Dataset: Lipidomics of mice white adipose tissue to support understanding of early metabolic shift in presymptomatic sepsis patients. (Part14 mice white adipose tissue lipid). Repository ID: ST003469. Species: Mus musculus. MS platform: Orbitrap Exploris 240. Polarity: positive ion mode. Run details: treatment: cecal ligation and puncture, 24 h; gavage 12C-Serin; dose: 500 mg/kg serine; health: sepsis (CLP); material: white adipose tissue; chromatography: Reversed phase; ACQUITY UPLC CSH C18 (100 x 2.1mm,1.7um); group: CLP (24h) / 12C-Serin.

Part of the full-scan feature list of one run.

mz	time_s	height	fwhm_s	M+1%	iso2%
616.500	799	1.2e6	4	-	-
773.653	799	1.1e6	4	-	-
1235.019	799	1.1e6	3	-	-
839.619	799	1.1e6	2	-	-
774.249	799	1.1e6	5	64	-
892.657	799	9.6e5	3	-	-
832.612	799	9.5e5	3	-	-
813.043	799	8.7e5	3	-	-
817.604	799	7.5e5	7	-	-
624.237	799	6.6e5	6	-	-
844.870	799	6.0e5	5	-	-
825.107	799	6.0e5	5	-	-
1183.872	799	5.8e5	5	-	-
776.014	799	5.5e5	3	-	-
950.708	799	4.9e5	7	-	-
782.465	799	4.7e5	3	-	-
812.933	799	4.6e5	5	-	-
1060.255	799	4.3e5	3	-	-
816.100	799	4.0e5	4	-	-
796.921	799	4.0e5	7	-	-
1040.299	800	2.0e6	3	99	86
808.475	800	9.7e5	3	-	-
759.562	800	9.4e5	3	-	-
801.590	800	8.9e5	5	-	-
665.513	800	8.8e5	3	-	-
772.570	800	7.9e5	4	-	-
631.471	800	7.8e5	5	-	-
753.557	800	7.3e5	3	-	-
810.599	800	7.0e5	4	-	-
796.585	800	6.9e5	5	76	-
808.594	800	6.6e5	3	-	-
1114.339	800	6.4e5	5	84	93
841.370	800	5.7e5	4	-	-
821.107	800	5.5e5	5	160	-
766.234	800	5.5e5	5	-	-
1132.370	800	5.5e5	5	-	-
1102.338	800	5.4e5	4	-	-
795.256	800	5.4e5	6	-	-
696.651	800	5.4e5	5	-	-
777.457	800	5.0e5	4	-	-
836.617	800	4.6e5	4	-	-
783.798	800	9.5e5	4	-	-
790.466	800	7.6e5	3	-	-
801.702	800	7.1e5	5	-	-
785.468	800	7.0e5	3	-	-
814.598	800	6.8e5	3	-	-
843.623	800	6.5e5	7	-	-
797.029	800	6.3e5	3	-	-
808.722	800	6.1e5	3	-	-
762.897	800	5.7e5	4	-	-
794.588	800	5.4e5	6	-	-
767.566	800	5.4e5	6	-	-
764.453	800	5.3e5	6	-	-
837.499	800	5.0e5	5	-	-
1113.330	800	4.1e5	5	-	-
777.238	801	7.0e5	5	-	-
850.253	801	4.8e5	6	-	-
783.580	801	4.8e5	4	-	-
962.715	801	4.6e5	5	-	-
846.625	801	4.3e5	7	-	-
761.119	801	4.3e5	5	-	-
824.611	801	3.8e5	10	-	-
974.327	802	5.6e5	3	-	-
973.924	802	4.8e5	6	-	-
780.574	802	4.6e5	5	-	-
775.574	802	4.4e5	9	-	-
950.908	802	4.4e5	5	-	-
1198.636	802	3.5e5	5	-	-
717.543	802	1.4e6	4	40	-
1286.049	802	1.3e6	3	84	44
811.265	802	5.8e5	6	-	-
927.687	802	4.8e5	7	-	-
803.095	802	4.0e5	4	-	-
843.120	802	4.0e5	4	-	-
793.365	802	3.8e5	5	-	-
1227.657	802	3.5e5	7	-	-
778.579	802	3.3e5	3	-	-
605.584	803	1.3e6	3	42	-
714.600	803	6.6e5	4	-	-
985.532	803	5.7e5	5	-	-
997.341	803	5.3e5	4	-	-
1008.747	803	5.2e5	8	-	-
997.141	803	5.2e5	5	-	-
1000.290	803	4.8e5	7	-	-
1213.146	803	4.5e5	7	-	-
985.731	803	4.4e5	9	-	-
1212.895	803	4.1e5	6	-	-
1242.170	803	4.1e5	4	-	-
824.278	803	3.8e5	7	-	-
832.114	803	3.1e5	5	-	-
1213.397	803	2.7e5	3	-	-
691.528	804	1.8e6	4	48	-
908.239	804	1.7e6	4	72	68
707.499	804	6.9e5	5	-	-
570.548	804	6.1e5	4	-	-
804.595	804	5.4e5	9	109	-
892.296	804	4.5e5	3	66	-
964.301	804	4.4e5	3	-	-
786.584	804	3.9e5	5	-	-
833.615	804	3.4e5	5	160	-
939.099	804	3.4e5	6	-	-
839.369	804	3.3e5	4	-	-
638.656	804	2.2e6	6	44	11
565.567	804	2.2e6	6	38	-
619.470	804	1.6e6	3	41	-
1222.018	804	9.7e5	4	87	-
640.588	804	8.2e5	4	-	-
1250.282	804	6.8e5	11	-	-
563.503	804	6.0e5	3	-	-
1009.159	804	3.8e5	11	-	-
587.549	804	3.6e5	5	-	-
843.796	804	3.5e5	7	-	-
1270.938	804	3.1e5	6	-	-
746.557	804	2.8e5	4	-	-
819.274	804	2.4e5	4	-	-
1252.282	805	7.8e5	26	80	57
610.625	805	4.8e5	25	-	-
853.301	805	4.3e5	5	-	-
1032.166	805	4.1e5	3	-	-
1032.368	805	4.1e5	5	-	-
1163.284	805	3.4e5	3	96	74
1031.966	805	3.3e5	6	-	-
1020.358	805	3.2e5	5	-	-
843.964	805	3.1e5	7	-	-
624.641	805	3.1e5	5	-	-
1256.181	805	3.1e5	6	124	-
1177.293	805	3.0e5	10	-	-
734.122	805	2.9e5	4	-	-
1241.917	805	2.9e5	5	120	-
1027.178	805	2.2e5	3	-	-
864.638	805	2.0e5	4	-	-
1190.315	805	1.7e6	6	108	102
1072.234	805	7.8e5	5	107	91
758.223	805	7.2e5	4	-	-
829.680	805	6.1e5	5	54	-
759.224	805	6.0e5	4	63	-
634.540	805	5.2e5	12	-	-
802.632	805	5.2e5	4	-	-
1043.774	805	4.5e5	5	-	-
1051.154	805	3.6e5	3	-	-
853.470	805	2.8e5	4	-	-
1050.153	805	2.8e5	3	-	-
1155.106	805	2.7e5	4	-	-
1162.283	805	2.5e5	11	-	-
1271.189	805	2.3e5	6	-	-
645.544	806	7.3e5	5	50	-
748.621	806	7.2e5	5	43	-
1086.251	806	6.6e5	5	97	84
1248.034	806	6.2e5	6	93	43
1020.762	806	3.7e5	8	-	-
1285.448	806	3.7e5	4	-	-
872.818	806	3.3e5	5	-	-
1067.393	806	2.5e5	6	-	-
872.649	806	2.3e5	4	-	-
1055.585	806	2.0e5	6	-	-
799.669	807	2.2e6	5	60	17
744.206	807	1.1e6	3	57	39
1251.283	807	8.7e5	11	-	-
1194.221	807	8.0e5	12	-	-
718.634	807	7.2e5	4	-	-
780.591	807	4.8e5	4	-	-
600.519	807	4.7e5	4	-	-
1312.065	807	4.6e5	3	86	-
1198.218	807	4.2e5	25	54	-
1055.182	807	3.9e5	4	-	-
1314.721	807	3.3e5	4	-	-
1020.157	807	3.1e5	4	-	-
1067.194	807	2.8e5	3	-	-
1054.982	807	2.7e5	3	-	-
1343.739	807	2.2e5	5	-	-
1329.230	807	2.1e5	4	-	-
924.270	807	1.5e6	4	85	73
1274.050	807	7.2e5	3	90	40
644.561	807	5.9e5	4	-	-
901.672	807	3.3e5	5	-	-
1079.002	807	2.5e5	3	-	-
1078.200	807	1.8e5	5	-	-
473.377	807	1.8e5	9	-	-
1236.034	808	7.8e5	3	80	47
649.517	808	4.9e5	3	-	-
1066.992	808	3.7e5	5	-	-
1043.574	808	3.7e5	5	-	-
1101.816	808	3.6e5	5	-	-
1300.211	808	3.1e5	5	-	-
325.274	808	2.8e5	3	-	-
1090.408	808	2.7e5	4	-	-
1314.470	808	2.6e5	4	83	-
911.512	808	2.5e5	5	-	-
665.493	808	2.3e5	4	-	-
1089.807	808	2.3e5	4	-	-
1090.609	808	2.1e5	3	-	-
901.839	808	2.0e5	3	-	-
979.764	808	1.9e5	6	-	-
666.604	809	1.6e6	5	52	-
589.519	809	6.9e5	5	34	-
607.530	809	4.9e5	4	49	-
1090.206	809	3.4e5	3	-	-
921.186	809	2.6e5	5	-	-
702.568	809	2.5e5	7	-	-
1102.018	809	2.5e5	4	-	-
1357.999	809	2.3e5	4	124	-
240.096	809	2.1e5	13	-	-
728.584	809	2.0e5	3	-	-
786.600	809	1.8e5	7	-	-
848.271	809	4.4e5	6	65	55
690.567	809	4.0e5	5	46	-
1113.424	809	3.5e5	3	-	-
921.353	809	2.9e5	3	-	-
930.860	809	2.5e5	3	-	-
808.602	809	2.5e5	5	-	-
695.524	809	2.3e5	3	-	-
1078.802	809	2.2e5	4	-	-
1125.235	809	2.1e5	5	-	-
783.873	809	1.8e5	4	-	-
940.698	809	1.7e5	4	-	-
892.165	810	3.3e5	6	-	-
1125.032	810	3.1e5	4	-	-
1113.226	810	2.7e5	5	-	-
1136.843	810	2.7e5	3	-	-
1090.008	810	2.7e5	6	-	-
800.314	810	2.6e5	3	-	-
911.345	810	2.4e5	5	-	-
1343.994	810	2.1e5	4	-	-
825.331	810	2.0e5	4	-	-
1012.267	811	2.2e6	5	91	79
1026.283	811	1.4e6	4	102	80
631.491	811	1.2e6	4	41	-
682.598	811	9.8e5	5	53	-
668.582	811	9.1e5	4	49	-
991.187	811	8.1e5	4	61	31
990.183	811	7.7e5	4	-	-
989.188	811	7.2e5	3	-	-
1006.167	811	6.8e5	4	97	56
647.462	811	6.5e5	4	40	-
1005.166	811	6.1e5	4	-	-
968.210	811	6.0e5	3	81	54
967.213	811	5.3e5	4	-	-
774.637	811	3.7e5	9	45	-
792.165	811	3.7e5	5	-	-
1120.222	811	3.0e5	3	-	-
1124.833	811	2.7e5	4	-	-
1148.251	811	2.7e5	3	-	-
950.041	811	2.4e5	3	-	-
950.205	811	2.4e5	3	-	-
338.342	811	2.2e5	11	-	-
1118.223	811	2.1e5	6	87	-
1136.641	811	2.0e5	5	-	-
685.436	811	6.8e5	20	-	-
1176.289	811	3.1e5	5	-	-
1178.292	811	2.7e5	9	-	-
1175.282	811	2.1e5	7	-	-
1085.345	811	1.9e5	5	-	-
969.733	812	2.7e5	5	-	-
988.734	812	2.3e5	3	-	-
1148.449	812	2.2e5	3	-	-
569.433	812	2.0e5	5	-	-
969.386	812	1.9e5	3	-	-
862.286	813	4.3e5	3	76	-
964.780	813	3.7e5	12	-	-
576.535	813	2.3e5	6	-	-
1342.336	813	1.7e5	4	-	-
952.301	813	9.9e5	3	89	83
980.333	813	8.5e5	3	91	86
653.590	813	6.2e5	4	-	-
817.192	813	5.6e5	5	73	73
1236.033	813	4.7e5	3	-	-
647.492	813	4.5e5	3	-	-
327.289	813	3.7e5	3	-	-
947.198	813	2.4e5	3	-	-
945.199	813	2.3e5	3	-	-
1001.287	813	1.9e5	8	-	-
1285.275	813	1.8e5	5	95	74
626.564	814	1.2e6	4	-	-
631.519	814	7.8e5	4	-	-
716.582	814	3.0e5	4	-	-
697.500	814	2.1e5	7	-	-
475.415	814	2.0e5	5	-	-
283.175	814	2.0e5	11	-	-
681.621	814	1.7e5	3	-	-
686.572	815	1.7e6	4	50	-
691.528	815	1.1e6	4	48	-
707.499	815	6.1e5	4	-	-
1058.255	815	4.7e5	4	73	81
753.563	815	2.5e5	5	-	-
258.098	815	2.2e5	9	-	-
496.421	815	2.2e5	13	-	-
1221.345	815	2.2e5	8	-	-
675.483	815	2.0e5	3	-	-
994.348	815	1.8e6	4	91	101
1008.354	815	1.3e6	3	79	70
548.504	815	1.1e6	12	-	-
712.585	815	7.9e5	3	-	-
1007.344	815	7.6e5	3	-	-
993.328	815	3.4e5	3	-	-
717.544	815	3.1e5	3	-	-
714.599	815	3.0e5	3	-	-
344.228	815	2.4e5	11	-	-
818.277	815	2.3e5	9	-	-
242.121	815	2.3e5	11	-	-
630.194	815	1.8e5	6	-	-
1038.319	816	1.2e6	3	-	-
989.244	816	1.1e6	3	-	-
728.582	816	9.8e5	4	-	-
692.619	816	9.1e5	4	-	-
730.575	816	6.7e5	5	53	-
1006.167	816	4.3e5	3	-	-
889.230	816	4.0e5	3	-	-
554.175	816	3.2e5	13	-	-
463.130	816	2.5e5	12	-	-
614.484	816	2.4e5	11	-	-
678.602	817	1.3e6	5	47	-
1039.319	817	1.3e6	3	-	-
892.298	817	1.0e6	3	75	69
288.922	817	4.6e5	20	-	-
686.441	817	4.3e5	18	-	-
709.515	817	2.1e6	6	47	-
1173.336	817	1.4e6	3	-	-
268.978	817	8.3e5	4	-	-
716.618	817	5.8e5	5	-	-
224.128	817	4.7e5	6	-	-
429.089	817	4.1e5	5	-	-
703.214	817	2.6e5	18	-	-
752.562	817	2.5e5	16	-	-
1148.157	818	2.3e6	3	-	-
1169.254	818	2.2e6	4	65	40
1148.494	818	2.2e6	3	-	-
1168.256	818	1.8e6	5	-	-
1147.495	818	1.8e6	3	-	-
1148.191	818	1.6e6	3	-	-
203.086	818	1.5e6	5	-	-
1167.256	818	1.4e6	4	-	-
1148.460	818	1.1e6	3	-	-
355.070	818	1.1e6	4	-	-
299.062	818	1.1e6	4	-	-
359.029	818	8.7e5	5	-	-
730.633	818	8.7e5	3	-	-
1112.291	818	8.4e5	3	-	-
1371.363	818	7.7e5	3	97	50
203.081	818	7.3e5	4	-	-
780.589	818	5.7e5	3	54	-
684.203	818	4.4e5	20	-	-
286.836	818	4.3e5	3	-	-
287.086	818	4.3e5	3	-	-
438.379	818	4.1e5	14	-	-
445.120	818	4.1e5	13	-	-
760.464	818	4.1e5	10	-	-
459.362	818	3.7e5	6	-	-
225.043	818	3.3e5	5	-	-
388.254	818	2.9e5	12	-	-
739.552	819	5.7e5	25	-	-
297.082	819	3.7e5	20	-	-
304.300	819	3.4e5	14	-	-
484.385	819	3.1e5	8	-	-
556.442	819	2.8e5	19	-	-
722.528	819	1.7e6	26	63	-
1226.014	820	1.3e6	2	66	-
980.333	820	6.6e5	3	69	85
751.561	820	4.3e5	5	-	-
817.193	820	3.3e5	3	-	-
1192.313	820	2.3e6	4	60	40
1137.252	820	2.0e6	10	58	33
1190.316	820	1.8e6	3	101	-
809.651	820	1.1e6	4	41	-
814.284	820	1.1e6	3	-	-
693.566	820	1.1e6	3	34	-
815.286	820	9.0e5	3	70	48
1252.029	820	8.1e5	4	89	-
790.632	820	3.5e5	4	-	-
615.496	820	3.3e5	4	-	-
789.440	820	3.0e5	3	-	-
1164.283	820	2.8e5	3	-	-
1220.345	820	2.7e5	3	-	-
1118.225	820	2.7e5	3	-	-
616.463	820	2.6e5	4	-	-
639.659	820	2.5e5	4	-	-
596.223	820	2.4e5	3	-	-
628.588	821	2.1e6	4	46	-
659.483	821	1.3e6	4	48	-
1175.977	821	1.2e6	3	71	36
653.467	821	1.2e6	4	31	-
1155.047	821	1.0e6	3	81	-
682.486	821	8.0e5	14	32	-
816.648	821	6.2e5	5	-	-
721.454	821	4.6e5	4	-	-
568.530	821	4.2e5	4	-	-
649.455	821	4.0e5	3	-	-
668.431	821	3.9e5	3	-	-
1120.223	821	2.9e5	4	-	-
447.346	821	2.6e5	4	-	-
998.288	821	2.6e5	3	-	-
800.652	821	2.1e5	3	-	-
684.240	822	6.6e5	3	-	-
685.239	822	4.8e5	3	-	-
646.576	822	4.1e5	3	-	-
686.237	822	3.5e5	3	-	-
629.552	822	3.3e5	3	-	-
630.549	822	3.3e5	3	-	-
463.130	822	2.7e5	5	-	-
752.640	822	2.3e5	3	-	-
425.364	822	2.2e5	3	-	-
